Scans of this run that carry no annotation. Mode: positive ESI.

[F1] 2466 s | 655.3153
{638.167=100 281.221=65 509.492=21 339.932=20 599.347=12 531.456=8 263.177=5 341.260=4 371.282=4 636.490=4 598.357=3 369.302=2 519.337=2}

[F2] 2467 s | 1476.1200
{692.570=100 784.575=91 718.578=35 758.582=25 798.698=19 967.704=12 706.599=12 759.545=10 1417.185=9 717.561=8 760.583=8 785.620=8 716.581=6 875.641=5 693.463=5 786.631=5 732.694=5 772.665=5 730.517=4 691.494=4 941.714=3 694.529=3 744.651=3 690.728=3 956.737=3 704.600=3 746.648=2 908.674=2 773.673=2 869.715=2}

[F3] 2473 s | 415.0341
{119.085=100 344.975=86 415.034=33 326.964=10 91.057=9 399.004=4}

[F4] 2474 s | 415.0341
{119.046=100 326.943=53 295.088=29 277.098=7 126.988=6 133.059=6 397.229=5 344.937=5 279.142=4 247.103=3 91.049=3 398.956=2 151.058=2}

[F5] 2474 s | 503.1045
{299.060=100 149.044=99 344.975=63 281.050=57 167.055=34 415.034=34 359.027=26 221.083=21 341.016=12 239.094=11 326.964=7 91.057=7 399.000=2 324.983=2}

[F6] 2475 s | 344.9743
{313.193=100 327.189=80 233.051=69 288.344=41 298.269=21 329.031=13 289.259=11 328.124=9 299.259=9 270.251=8 326.217=6 317.213=6 271.193=5 189.234=5 120.922=5 287.734=5 191.132=4 217.173=4 149.125=4 279.235=3 144.927=3 313.964=3 156.033=3 331.147=3 228.233=3 247.140=3 245.256=2 285.225=2 201.225=2 163.114=2 133.129=2 283.263=2 231.192=2}

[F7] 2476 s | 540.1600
{301.058=100 283.047=62 149.044=53 419.030=50 303.055=48 302.058=38 151.041=35 299.060=33 300.061=29 346.972=27 348.970=24 285.044=23 284.048=21 167.055=19 281.049=18 282.050=18 418.034=17 417.032=17 363.021=16 361.025=15 150.043=13 169.051=12 347.974=11 522.523=10 225.059=9 362.026=8 223.077=8 345.012=7 241.090=6 221.083=6 343.014=5 168.054=5 224.065=5 284.296=5 344.015=3 91.056=3}

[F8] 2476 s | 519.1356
{264.267=100 299.060=87 281.050=60 149.044=51 344.974=35 265.271=16 167.054=15 359.027=15 415.035=13 221.082=10 262.252=6 223.063=6 341.017=5 239.094=5 326.961=3 91.057=2}

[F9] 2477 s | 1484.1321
{718.598=100 792.604=90 692.564=84 766.596=78 767.578=20 717.606=18 806.686=14 768.675=14 1425.018=13 780.620=13 716.584=12 706.564=10 975.670=9 949.685=8 732.643=7 793.631=5 794.746=5 875.682=4 781.693=4 691.705=4 693.497=3 901.621=3 782.692=2 730.571=2 731.623=2}

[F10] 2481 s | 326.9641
{326.963=100 311.941=2 98.984=1 233.034=1 251.110=1 235.017=1 296.914=1 239.021=1 196.868=1 124.130=1 299.085=1 132.871=1 164.182=1 174.096=1}

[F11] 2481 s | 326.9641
{251.006=100 309.212=47 133.015=21 271.195=20 281.287=19 243.100=11 308.201=10 267.179=10 177.186=8 175.070=7 239.139=7 282.259=6 299.120=6 195.130=4 259.125=4 95.108=4 210.166=4 125.089=4 270.251=4 231.273=4 205.164=4 226.079=3 311.126=3 228.227=3 145.009=3 310.164=3 164.917=3 291.138=3 183.166=3 253.145=3 217.202=3 212.169=3 283.146=2 171.032=2}

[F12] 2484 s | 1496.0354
{766.720=100 792.669=87 793.658=63 730.690=53 704.610=48 780.650=47 716.652=28 748.587=21 778.617=21 976.655=19 791.802=16 747.577=15 975.373=15 806.745=14 1437.176=12 744.700=10 692.581=9 931.625=9 718.688=9 749.858=8 705.904=7 865.911=7 904.711=7 732.775=6 764.796=6 794.691=6 949.675=6 768.466=5 762.608=5 804.450=5 526.394=5 963.614=4 765.429=4 785.009=4 690.767=4 973.795=4}

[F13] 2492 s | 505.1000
{149.044=100 301.058=60 346.972=51 299.060=46 283.047=34 167.055=33 151.041=28 281.050=28 417.033=22 300.061=21 344.974=21 361.024=18 221.083=14 345.975=13 282.050=10 223.080=10 150.043=10 169.051=9 91.057=9 359.028=8 239.093=7 343.014=7 328.961=6 241.091=5 360.026=4 222.084=4 416.038=4 341.017=4 168.054=3 415.027=3 401.001=2 486.468=2}

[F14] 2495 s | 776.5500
{391.275=100 390.291=70 392.265=52 386.279=34 758.573=31 387.278=24 385.288=18 635.558=10 591.568=6 577.562=3 184.023=3 392.952=2 293.295=2}

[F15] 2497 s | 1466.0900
{720.604=100 719.650=78 718.679=76 746.754=75 747.605=54 748.688=49 733.677=41 773.693=41 734.684=41 732.673=34 774.695=29 693.615=23 760.589=20 692.702=18 1406.934=18 759.612=17 708.645=17 772.696=16 761.681=15 706.742=13 721.859=12 694.683=9 929.571=9 930.769=9 915.667=7 957.804=7 717.929=6 758.724=6 903.812=6 1406.115=6 706.113=6 722.683=5 943.700=5 902.667=5 857.651=5 956.608=5}

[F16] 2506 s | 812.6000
{183.999=100 627.540=64 185.024=22 753.505=9 186.005=7 769.570=5 671.514=4 725.588=3 794.634=3}

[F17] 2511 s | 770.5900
{727.484=100 184.022=62 629.529=22 185.008=14 647.521=11 386.230=6 186.010=5 505.236=4 728.240=3 711.492=2}

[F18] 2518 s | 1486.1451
{768.633=100 718.614=93 719.584=14 782.659=13 732.629=12 794.627=12 744.637=10 720.607=9 767.584=9 692.630=9 951.671=9 766.638=9 769.598=8 1427.124=8 742.610=8 901.661=6 770.586=4 717.587=4 693.636=3 793.719=3 743.599=2 780.673=2 781.614=2}

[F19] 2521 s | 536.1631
{299.060=100 281.050=60 149.044=44 415.034=33 344.975=25 359.027=15 167.055=15 221.083=10 223.062=9 479.268=8 341.016=7 239.094=6 480.272=3 225.042=3 326.964=3}

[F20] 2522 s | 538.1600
{301.057=100 149.044=82 299.060=80 283.047=61 281.050=50 346.972=50 300.060=38 167.055=27 151.041=22 282.050=21 417.032=21 344.974=17 345.975=17 221.083=14 361.024=14 225.042=10 91.057=9 223.069=8 169.051=8 150.043=8 343.014=6 481.270=5 328.962=5 239.094=5 285.025=4 416.034=4 359.027=4 341.012=4 168.054=3 360.029=3 265.270=3 224.062=3 227.037=3 425.206=2 472.055=2 434.722=2}

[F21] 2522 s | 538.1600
{521.147=100 505.101=34 283.028=11 281.039=8 520.167=7 282.033=4 504.161=2}

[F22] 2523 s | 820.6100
{184.023=100 185.012=14 761.521=11 186.009=4 553.342=4 637.619=3 635.610=2}

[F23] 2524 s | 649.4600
{537.338=100 536.335=45 593.400=30 592.397=7 481.276=7 480.273=5 535.333=3 649.460=3}

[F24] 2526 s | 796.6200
{184.043=100 753.538=23 185.020=19 655.561=9 186.012=5 737.510=2 673.562=2}

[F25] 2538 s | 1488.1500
{769.629=100 719.637=79 768.637=67 770.639=58 718.652=55 720.617=55 746.621=18 1429.116=14 742.674=14 784.644=12 733.622=12 744.729=11 782.636=11 783.633=11 734.677=7 732.673=7 745.722=7 795.734=6 952.705=6 693.640=6 772.636=6 902.676=6 903.791=5 951.765=5 796.750=5 901.747=5 953.758=5 794.758=4 716.580=4 692.684=4 694.586=3 758.608=3 756.699=3 743.597=3 760.727=2 706.613=2}

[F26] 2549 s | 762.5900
{183.997=100 184.994=30 186.012=13 577.605=5 378.254=5 404.241=3}

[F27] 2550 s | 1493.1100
{760.693=100 761.666=85 733.640=78 732.548=67 735.636=47 759.625=41 734.673=34 758.533=28 746.796=22 720.684=22 775.739=16 773.672=15 1434.053=15 944.631=15 747.732=13 772.875=12 917.653=11 748.635=9 749.629=9 719.797=9 774.746=8 845.657=7 721.670=6 943.582=4 916.708=4 792.649=3 1310.170=3 801.949=3 804.510=3 785.749=3 786.678=3 719.019=3 788.523=2 818.802=2 725.695=2 762.826=2}

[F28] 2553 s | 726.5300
{365.254=100 364.268=69 366.267=54 708.561=34 362.281=30 363.302=23 361.275=16 585.563=4 667.502=3 267.267=2}

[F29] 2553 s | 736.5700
{184.073=100 185.076=25 186.077=11}

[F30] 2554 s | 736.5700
{184.049=100 185.028=29 378.273=23 186.031=12 359.264=8 718.591=5}

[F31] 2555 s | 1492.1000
{760.633=100 732.599=83 758.612=47 734.586=39 746.654=17 774.654=16 772.759=14 1433.081=11 943.682=9 719.532=7 748.664=6 731.853=6 718.650=6 773.701=5 761.626=5 915.729=5 733.589=5 720.582=4 941.645=4 786.729=3 759.734=3 747.767=3 917.718=3 745.681=3 706.589=3 762.668=2 744.700=2}

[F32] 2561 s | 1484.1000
{768.713=100 718.614=70 766.648=46 716.617=35 794.637=30 742.586=27 730.582=19 756.762=15 782.720=12 690.577=11 792.784=10 767.684=10 1425.053=10 732.714=9 949.732=7 925.659=7 780.684=6 901.822=5 899.885=5 750.735=4 946.868=4 808.736=4 975.816=3 748.876=3 763.669=3 720.713=3 770.668=3 950.763=2 721.708=2}

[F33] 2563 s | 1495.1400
{761.617=100 760.620=96 734.588=91 735.605=83 774.635=14 775.641=13 749.616=13 748.599=12 1436.140=12 944.751=7 918.718=6 917.761=5 943.683=5 762.771=2}

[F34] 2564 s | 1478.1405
{718.617=100 760.610=68 744.627=31 734.608=17 774.629=13 732.585=13 943.740=9 1419.106=7 748.706=4 758.620=4 717.705=3 901.678=3 735.621=3 761.602=3}

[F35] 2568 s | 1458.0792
{768.692=100 690.621=53 766.582=23 951.710=23 721.632=16 873.541=15 692.594=11 752.590=9 1334.909=7 716.915=5}

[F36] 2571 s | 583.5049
{279.214=100 565.521=34 527.346=25 269.186=19 491.494=16 285.168=15 203.140=9 509.548=9 277.232=7 267.137=6 287.264=5 271.218=4 201.118=4 261.199=4 425.364=4 189.117=4 547.476=4 185.106=3 145.066=3 135.112=3 281.235=3 305.205=3 341.174=3 297.180=3 259.259=3 481.536=3 301.239=3 351.359=3 187.134=3 171.073=3 303.248=2 131.070=2 213.105=2 471.448=2 566.614=2 243.150=2}

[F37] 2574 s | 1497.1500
{761.632=100 762.635=99 735.598=89 736.604=86 763.619=44 760.630=40 734.598=40 737.610=36 776.638=15 775.659=14 1438.111=14 750.613=13 749.645=12 777.601=7 919.728=6 748.625=6 918.724=6 751.693=5 774.704=5 945.696=5 944.744=4 946.707=3 920.637=3}

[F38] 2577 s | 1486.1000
{768.662=100 718.607=33 692.704=24 742.596=18 770.778=14 794.744=12 758.655=11 725.683=10 720.666=8 782.755=8 744.723=8 717.580=6 795.651=4 732.773=4 783.641=4}

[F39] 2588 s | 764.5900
{184.072=100 186.077=43 185.076=42 187.080=11 124.999=2}

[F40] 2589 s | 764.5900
{184.013=100 186.013=55 185.012=47 186.997=13 623.507=9 705.489=4 188.026=3 609.542=2}

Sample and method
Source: Homo sapiens
Instrument: LTQ Orbitrap Velos
Preparation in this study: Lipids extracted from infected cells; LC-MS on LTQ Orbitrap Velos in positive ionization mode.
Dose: MOI 5
Method: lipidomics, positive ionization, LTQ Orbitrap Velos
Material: cells
Strain: 2B4
Treatment: icSARS-CoV infection
Time: 0 h post-infection
Project: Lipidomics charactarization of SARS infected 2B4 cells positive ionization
